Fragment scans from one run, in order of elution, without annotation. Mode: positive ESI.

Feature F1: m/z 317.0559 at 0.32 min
(169.048, 23), (213.035, 100)
(227.050, 7), (231.044, 7)
(243.046, 11), (256.956, 6)
(271.039, 80), (289.049, 6)
(299.032, 18)

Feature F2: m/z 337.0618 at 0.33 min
(112.896, 46), (114.892, 18)
(177.043, 25), (178.042, 12)
(179.042, 6), (213.045, 23)
(228.810, 17), (230.044, 5)
(230.812, 17), (236.144, 5)
(254.145, 8), (254.852, 7)
(260.759, 7), (262.755, 24)
(271.048, 21), (283.048, 6)
(285.049, 7), (317.055, 100)

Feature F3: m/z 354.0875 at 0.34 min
(112.896, 100), (114.893, 68)
(172.851, 29), (186.827, 16)
(190.824, 12), (190.949, 14)
(192.822, 15), (209.876, 19)
(213.046, 18), (239.832, 23)
(246.786, 12), (251.014, 25)
(270.827, 28), (271.043, 13)
(271.836, 26), (317.055, 67)
(336.690, 12), (354.086, 17)

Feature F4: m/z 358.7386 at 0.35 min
(112.891, 100), (186.819, 4)
(260.750, 51), (260.918, 3)
(276.889, 19), (284.793, 21)

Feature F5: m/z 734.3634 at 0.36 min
(112.895, 50), (260.760, 26)
(262.758, 36), (268.831, 38)
(284.806, 41), (292.875, 77)
(308.850, 43), (320.714, 29)
(336.689, 42), (338.686, 40)
(440.741, 53), (464.785, 35)
(538.717, 100), (554.692, 49)
(562.765, 30), (636.418, 44)
(636.589, 35), (636.696, 60)

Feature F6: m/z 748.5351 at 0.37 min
(112.895, 11), (262.758, 8)
(268.831, 7), (270.828, 8)
(292.876, 10), (307.013, 25)
(320.717, 9), (334.694, 7)
(336.692, 13), (338.687, 8)
(471.021, 6), (486.994, 9)
(552.588, 7), (568.554, 7)
(650.559, 31), (650.999, 11)
(674.401, 7), (748.531, 100)

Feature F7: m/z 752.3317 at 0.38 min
(112.896, 33), (260.760, 23)
(262.758, 24), (268.830, 21)
(286.803, 25), (292.875, 37)
(294.874, 31), (307.011, 36)
(308.849, 37), (310.848, 22)
(336.689, 25), (360.734, 29)
(458.713, 42), (556.686, 100)
(580.734, 30), (654.655, 74)
(678.399, 25), (752.332, 90)

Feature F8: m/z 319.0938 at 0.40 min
(112.895, 3), (136.940, 29)
(138.938, 54), (218.942, 14)
(220.941, 29), (236.915, 17)
(258.981, 2), (319.094, 100)

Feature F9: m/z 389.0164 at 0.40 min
(291.039, 12), (307.013, 100)
(389.016, 28)

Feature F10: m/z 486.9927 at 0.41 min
(307.014, 100), (389.017, 14)
(404.990, 5), (486.993, 34)

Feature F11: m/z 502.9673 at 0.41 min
(307.013, 100), (404.990, 34)
(502.967, 37)

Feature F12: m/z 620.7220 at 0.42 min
(112.895, 15), (234.916, 7)
(268.828, 14), (292.875, 21)
(307.013, 56), (308.851, 10)
(309.010, 11), (390.981, 100)
(440.742, 14), (440.909, 8)
(449.029, 8), (462.948, 12)
(464.942, 18), (522.740, 27)
(522.832, 9), (522.905, 12)
(538.925, 8), (620.731, 11)

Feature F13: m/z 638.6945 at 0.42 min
(112.896, 32), (114.896, 34)
(270.830, 32), (278.952, 36)
(286.797, 28), (292.875, 48)
(294.872, 42), (307.011, 92)
(360.954, 28), (376.934, 62)
(392.903, 27), (408.958, 75)
(442.733, 44), (458.935, 31)
(540.718, 100), (540.887, 43)
(540.933, 91), (638.693, 70)

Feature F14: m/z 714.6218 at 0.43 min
(112.898, 26), (278.956, 25)
(296.872, 17), (307.013, 100)
(309.015, 26), (338.699, 22)
(444.912, 25), (462.942, 21)
(480.918, 25), (516.669, 18)
(518.651, 18), (518.837, 55)
(616.823, 86), (617.037, 24)
(633.016, 34), (654.801, 22)
(678.987, 20), (714.615, 39)

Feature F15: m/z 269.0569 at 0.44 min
(104.992, 3), (112.895, 11)
(135.043, 4), (139.039, 3)
(153.055, 6), (186.998, 3)
(209.117, 60), (233.189, 2)
(251.126, 24), (251.203, 2)
(269.056, 100)

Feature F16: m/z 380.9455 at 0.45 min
(112.897, 20), (259.035, 5)
(280.950, 3), (283.130, 6)
(301.022, 4), (303.017, 6)
(307.012, 100), (347.015, 17)
(380.944, 36)

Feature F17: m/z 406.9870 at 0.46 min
(112.895, 13), (136.939, 7)
(210.874, 7), (234.916, 4)
(307.014, 43), (308.851, 30)
(309.010, 100), (309.145, 3)
(347.017, 14), (362.963, 6)
(390.190, 5)

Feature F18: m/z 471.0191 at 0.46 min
(218.982, 6), (291.038, 12)
(291.089, 10), (307.013, 100)
(351.053, 4), (372.861, 3)
(373.078, 5), (373.116, 6)
(375.003, 3), (389.021, 9)
(408.945, 5), (410.955, 14)
(471.019, 73)

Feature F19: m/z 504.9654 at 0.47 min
(112.896, 12), (114.892, 5)
(136.940, 8), (234.917, 6)
(307.014, 28), (308.008, 4)
(308.849, 30), (309.011, 26)
(332.897, 8), (406.832, 4)
(406.991, 11), (408.947, 5)
(428.938, 8), (430.932, 9)
(444.913, 100), (446.894, 4)
(468.887, 4), (504.970, 10)

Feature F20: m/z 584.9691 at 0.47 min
(114.891, 5), (299.133, 33)
(307.014, 100), (355.023, 4)
(368.850, 4), (368.998, 6)
(376.975, 4), (389.013, 9)
(404.993, 11), (420.951, 4)
(428.936, 6), (444.921, 4)
(486.904, 12), (486.995, 74)
(502.869, 12), (527.089, 5)
(568.253, 4), (584.966, 55)

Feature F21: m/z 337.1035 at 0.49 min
(96.929, 3), (112.896, 3)
(136.939, 4), (138.941, 9)
(178.875, 1), (236.136, 2)
(236.914, 7), (239.096, 1)
(254.147, 2), (255.187, 2)
(267.999, 2), (269.976, 1)
(277.012, 1), (279.103, 1)
(292.879, 1), (292.917, 1)
(319.209, 3), (337.106, 100)

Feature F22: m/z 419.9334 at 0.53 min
(119.049, 22), (129.053, 3)
(223.964, 3), (265.108, 13)
(280.963, 14), (283.118, 34)
(293.980, 3), (295.980, 13)
(303.913, 3), (322.102, 4)
(322.138, 5), (325.042, 6)
(339.975, 42), (375.927, 4)
(383.967, 100), (385.166, 5)
(403.180, 21), (419.932, 24)

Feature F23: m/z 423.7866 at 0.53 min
(88.114, 12), (114.893, 11)
(185.094, 52), (264.750, 5)
(307.912, 34), (326.170, 42)
(343.973, 18), (347.035, 18)
(363.920, 13), (379.928, 100)
(385.947, 13), (385.971, 39)
(387.971, 10), (387.984, 20)
(389.123, 13)

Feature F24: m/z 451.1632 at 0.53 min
(112.897, 6), (271.044, 5)
(275.063, 6), (278.957, 7)
(331.128, 33), (339.033, 5)
(340.268, 6), (353.099, 6)
(377.092, 8), (377.139, 5)
(387.192, 18), (390.981, 100)
(395.098, 20), (415.303, 17)
(416.315, 21), (433.151, 17)
(433.319, 6), (434.314, 12)

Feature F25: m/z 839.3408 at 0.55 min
(425.135, 46), (453.165, 100)
(839.335, 12)

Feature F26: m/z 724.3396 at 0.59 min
(310.141, 75), (409.162, 3)
(415.214, 6), (432.237, 6)
(437.194, 23), (438.198, 13)
(439.202, 19), (453.163, 95)
(454.170, 100), (455.155, 10)
(455.182, 4), (456.165, 11)
(456.193, 5), (724.345, 90)

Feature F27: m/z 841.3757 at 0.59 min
(425.135, 11), (426.138, 15)
(427.136, 27), (453.166, 38)
(454.170, 54), (455.168, 100)

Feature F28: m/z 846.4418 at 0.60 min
(119.086, 13), (135.081, 5)
(281.139, 10), (295.118, 3)
(397.201, 3), (415.210, 100)
(432.237, 49), (846.438, 20)

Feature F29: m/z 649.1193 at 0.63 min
(234.917, 4), (235.180, 100)
(453.167, 99), (649.119, 13)

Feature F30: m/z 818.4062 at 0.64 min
(119.087, 10), (281.142, 5)
(387.183, 35), (404.208, 14)
(415.211, 100), (432.238, 60)
(818.413, 37)

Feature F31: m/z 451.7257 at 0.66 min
(117.016, 8), (147.017, 5)
(165.028, 15), (183.044, 19)
(229.003, 39), (354.071, 12)
(379.102, 18), (391.986, 9)
(434.163, 13), (435.165, 100)

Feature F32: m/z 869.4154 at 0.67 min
(453.167, 60), (454.171, 78)
(455.168, 100)

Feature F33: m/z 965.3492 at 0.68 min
(453.167, 100), (491.123, 14)
(551.143, 26), (867.368, 5)
(905.322, 15), (965.346, 18)

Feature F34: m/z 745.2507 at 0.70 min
(269.047, 4), (287.056, 9)
(331.046, 71), (331.166, 5)
(453.163, 15), (455.176, 2)
(745.245, 100)

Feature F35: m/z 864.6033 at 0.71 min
(119.086, 8), (281.135, 7)
(298.136, 8), (415.208, 100)
(416.211, 13), (417.213, 12)
(431.215, 7), (432.196, 4)
(432.225, 17), (432.252, 9)
(433.203, 6), (449.247, 5)
(450.235, 5), (450.259, 4)
(453.156, 6), (453.166, 5)
(454.175, 12), (847.349, 7)

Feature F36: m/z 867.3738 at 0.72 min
(453.165, 100), (454.881, 15)
(867.366, 11)

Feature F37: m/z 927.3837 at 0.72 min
(437.192, 7), (453.164, 54)
(454.167, 6), (455.166, 11)
(511.128, 7), (512.129, 8)
(513.120, 50), (513.179, 100)
(867.359, 36), (927.374, 86)

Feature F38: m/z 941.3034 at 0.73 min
(112.896, 11), (453.166, 43)
(527.099, 100), (941.300, 40)

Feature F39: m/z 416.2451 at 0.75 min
(107.086, 4), (119.086, 100)
(120.089, 71), (133.065, 3)
(135.081, 19), (136.084, 12)
(281.138, 4), (282.142, 7)
(398.203, 3)

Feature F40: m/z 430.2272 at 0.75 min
(111.044, 9), (119.085, 14)
(129.052, 6), (133.064, 93)
(133.099, 6), (135.078, 5)
(151.074, 14), (199.115, 3)
(245.114, 6), (263.125, 52)
(279.124, 100), (314.121, 4)
(370.005, 4), (370.185, 8)
(395.183, 32), (413.197, 90)
(430.226, 57)

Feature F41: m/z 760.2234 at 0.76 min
(119.086, 6), (302.024, 7)
(346.020, 100), (415.209, 17)
(453.169, 4), (760.214, 61)

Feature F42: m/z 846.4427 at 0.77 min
(119.086, 12), (135.081, 5)
(281.138, 11), (295.118, 3)
(397.201, 4), (415.210, 100)
(432.237, 23), (846.439, 11)

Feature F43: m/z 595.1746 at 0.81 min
(88.114, 6), (136.977, 15)
(180.966, 10), (357.054, 4)
(401.087, 6), (453.167, 11)
(491.123, 55), (535.158, 100)
(539.270, 6), (595.172, 28)

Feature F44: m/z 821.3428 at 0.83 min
(407.139, 16), (407.178, 10)
(437.193, 15), (453.168, 100)
(821.347, 21)

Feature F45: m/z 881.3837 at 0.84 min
(453.166, 20), (467.184, 100)
(881.389, 18)

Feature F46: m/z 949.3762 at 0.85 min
(437.194, 7), (453.168, 100)
(475.151, 73), (535.172, 54)
(889.351, 98), (949.380, 33)

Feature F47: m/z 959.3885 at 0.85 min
(453.168, 21), (489.120, 34)
(545.184, 100), (959.388, 25)

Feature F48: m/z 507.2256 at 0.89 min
(111.092, 4), (331.129, 16)
(377.092, 7), (387.194, 7)
(395.103, 26), (433.151, 7)
(451.165, 100), (507.225, 16)

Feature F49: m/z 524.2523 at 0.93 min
(331.130, 14), (377.091, 7)
(387.193, 8), (395.102, 31)
(433.153, 8), (451.164, 100)
(507.224, 8), (524.254, 16)

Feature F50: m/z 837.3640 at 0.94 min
(423.155, 89), (453.167, 100)
(495.213, 52), (837.368, 30)

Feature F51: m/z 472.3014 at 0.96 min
(74.097, 2), (88.113, 59)
(102.131, 4), (119.089, 4)
(133.065, 3), (303.148, 2)
(303.163, 2), (427.200, 3)
(437.238, 4), (455.242, 4)
(472.305, 100)

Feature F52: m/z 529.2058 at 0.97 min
(409.175, 11), (473.148, 100)
(529.210, 46)

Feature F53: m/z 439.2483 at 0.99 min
(83.050, 3), (111.043, 4)
(119.086, 100), (133.064, 14)
(261.113, 38), (263.124, 7)
(305.180, 5), (319.152, 6)
(368.310, 4), (439.247, 55)

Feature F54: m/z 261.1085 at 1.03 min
(54.988, 13), (98.976, 100)
(99.982, 34), (133.066, 24)
(140.001, 26), (141.006, 21)
(141.040, 20), (158.998, 32)
(159.030, 34), (159.045, 22)
(159.980, 10), (160.037, 43)
(200.057, 8), (201.024, 14)
(201.067, 14), (201.103, 8)
(243.179, 27), (244.118, 12)

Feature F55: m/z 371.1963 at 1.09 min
(59.064, 98), (88.114, 9)
(119.084, 13), (129.054, 5)
(142.076, 3), (147.064, 3)
(157.102, 12), (185.131, 22)
(203.133, 7), (221.152, 7)
(241.178, 3), (268.258, 8)
(336.297, 4), (354.178, 10)
(354.214, 6), (371.201, 100)

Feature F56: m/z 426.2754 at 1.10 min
(88.113, 35), (100.111, 1)
(133.067, 1), (159.120, 5)
(160.119, 4), (187.115, 3)
(188.115, 4), (217.080, 1)
(276.168, 2), (344.222, 2)
(391.290, 3), (409.290, 1)
(426.276, 100)

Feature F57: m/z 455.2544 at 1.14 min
(59.063, 54), (414.273, 3)
(453.711, 6), (455.255, 100)

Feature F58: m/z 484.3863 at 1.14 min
(88.077, 5), (88.113, 100)
(89.059, 5), (133.088, 6)
(177.112, 6), (327.201, 13)
(397.203, 4), (403.354, 11)
(413.340, 8), (421.372, 5)
(431.351, 12), (449.354, 9)
(467.364, 51), (484.384, 79)

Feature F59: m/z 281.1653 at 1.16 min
(57.075, 5), (98.977, 4)
(121.031, 3), (123.035, 8)
(127.084, 4), (135.079, 3)
(149.023, 53), (150.027, 92)
(151.029, 100), (165.129, 5)
(205.079, 5), (206.089, 7)
(207.093, 17), (225.104, 5)
(235.249, 4), (263.238, 7)
(281.166, 49)

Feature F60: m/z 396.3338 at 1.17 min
(71.090, 3), (88.113, 3)
(89.061, 8), (133.086, 18)
(177.111, 3), (239.149, 33)
(309.189, 4), (309.240, 3)
(379.305, 100), (396.337, 86)

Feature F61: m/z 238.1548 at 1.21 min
(84.082, 24), (88.110, 15)
(112.055, 15), (133.093, 7)
(154.059, 7), (154.097, 18)
(155.116, 12), (165.091, 9)
(175.148, 8), (179.086, 11)
(196.106, 8), (196.133, 9)
(196.148, 31), (196.919, 14)
(221.106, 6), (221.155, 27)
(223.137, 8), (238.156, 100)

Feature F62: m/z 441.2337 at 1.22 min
(59.064, 14), (88.112, 4)
(89.055, 2), (119.083, 2)
(119.087, 7), (321.221, 6)
(340.207, 5), (359.196, 4)
(377.340, 6), (380.958, 11)
(381.246, 4), (381.286, 5)
(383.318, 4), (405.340, 6)
(406.306, 4), (424.321, 3)
(424.344, 5), (441.232, 100)

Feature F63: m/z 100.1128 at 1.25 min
(53.041, 6), (55.057, 100)
(83.088, 85), (100.114, 99)

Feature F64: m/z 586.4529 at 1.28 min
(89.061, 2), (132.119, 1)
(133.086, 5), (162.961, 1)
(175.091, 1), (177.110, 3)
(221.143, 1), (243.232, 1)
(265.163, 2), (299.128, 1)
(371.225, 2), (415.254, 21)
(473.124, 1), (525.184, 1)
(527.214, 4), (569.422, 6)
(586.448, 100)

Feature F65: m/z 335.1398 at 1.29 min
(84.080, 1), (86.099, 1)
(149.021, 8), (205.084, 3)
(210.128, 1), (223.093, 2)
(247.125, 1), (252.154, 2)
(252.176, 4), (256.968, 4)
(293.189, 1), (317.107, 2)
(335.139, 100)

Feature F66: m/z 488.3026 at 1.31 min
(119.086, 60), (133.064, 23)
(135.080, 21), (177.129, 6)
(209.120, 6), (233.118, 8)
(249.112, 24), (281.141, 10)
(291.162, 7), (295.118, 6)
(309.173, 6), (359.214, 7)
(415.215, 84), (417.369, 6)
(425.244, 7), (471.278, 100)
(471.334, 13), (488.301, 86)

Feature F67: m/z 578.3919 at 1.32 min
(184.073, 11), (451.165, 3)
(502.329, 6), (520.341, 100)
(561.278, 3), (578.394, 15)

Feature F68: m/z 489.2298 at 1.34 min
(59.063, 30), (119.087, 4)
(120.086, 1), (133.066, 1)
(249.107, 1), (416.221, 10)
(472.278, 12), (472.327, 2)
(489.227, 100)

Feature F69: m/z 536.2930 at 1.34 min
(88.114, 27), (147.066, 3)
(164.954, 4), (239.182, 3)
(245.010, 3), (281.044, 6)
(313.063, 5), (441.120, 4)
(449.203, 3), (454.172, 6)
(476.304, 4), (477.231, 11)
(495.086, 4), (501.391, 21)
(519.223, 5), (519.375, 3)
(519.392, 15), (536.297, 100)

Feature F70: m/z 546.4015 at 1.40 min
(104.107, 3), (125.000, 3)
(133.084, 5), (177.112, 3)
(184.073, 100), (247.205, 5)
(291.233, 7), (403.236, 11)
(528.335, 8), (528.356, 3)
(529.370, 39)

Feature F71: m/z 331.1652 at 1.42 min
(91.056, 27), (92.057, 17)
(98.982, 20), (124.006, 18)
(128.007, 19), (149.024, 47)
(150.027, 32), (176.989, 17)
(206.093, 16), (207.043, 33)
(220.121, 22), (225.060, 11)
(236.112, 11), (253.001, 33)
(269.047, 21), (271.154, 18)
(287.054, 46), (314.149, 100)

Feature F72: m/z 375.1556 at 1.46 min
(128.057, 6), (129.065, 6)
(141.072, 7), (142.079, 34)
(157.101, 36), (173.057, 64)
(177.113, 3), (225.091, 19)
(273.113, 2), (274.173, 6)
(317.176, 5), (317.193, 5)
(375.161, 100)

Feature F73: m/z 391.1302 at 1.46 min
(71.088, 4), (149.023, 100)
(167.034, 11), (269.044, 3)
(279.164, 8), (331.042, 16)
(391.129, 71)

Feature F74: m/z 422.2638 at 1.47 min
(129.019, 24), (130.022, 11)
(131.024, 10), (139.003, 14)
(140.006, 7), (157.013, 9)
(159.017, 9), (185.081, 25)
(186.084, 19), (187.087, 21)
(219.041, 8), (260.160, 9)
(261.159, 15), (275.104, 13)
(330.163, 11), (331.165, 43)
(363.228, 21), (405.239, 100)

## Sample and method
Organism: Homo sapiens
Treatment: rest
Method: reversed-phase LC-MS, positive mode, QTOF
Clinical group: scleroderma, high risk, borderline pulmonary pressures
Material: plasma
Data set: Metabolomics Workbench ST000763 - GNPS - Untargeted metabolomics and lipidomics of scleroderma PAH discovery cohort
